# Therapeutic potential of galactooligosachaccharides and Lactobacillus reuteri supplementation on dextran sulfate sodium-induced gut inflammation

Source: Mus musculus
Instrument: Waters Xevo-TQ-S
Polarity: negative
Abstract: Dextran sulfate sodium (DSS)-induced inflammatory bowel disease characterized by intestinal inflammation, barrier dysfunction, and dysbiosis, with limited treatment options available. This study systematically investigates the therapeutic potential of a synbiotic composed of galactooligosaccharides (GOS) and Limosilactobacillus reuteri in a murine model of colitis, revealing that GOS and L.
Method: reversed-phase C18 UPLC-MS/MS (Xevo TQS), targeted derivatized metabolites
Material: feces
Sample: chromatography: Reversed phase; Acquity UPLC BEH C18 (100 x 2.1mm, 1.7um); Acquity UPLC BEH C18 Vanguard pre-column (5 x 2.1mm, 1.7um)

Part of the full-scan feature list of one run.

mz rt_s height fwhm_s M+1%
447.100 431 2.8e5 3 -
443.100 432 7.8e5 3 -
596.120 432 1.2e4 2 -
600.100 451 1.7e6 3 -
596.110 451 9.8e5 3 -
514.100 456 7.9e4 3 -
443.100 457 5.4e3 2 -
600.100 462 3.6e3 2 -
596.110 468 4.1e3 1 -
447.100 469 8.1e3 2 -
600.100 474 1.5e3 2 -
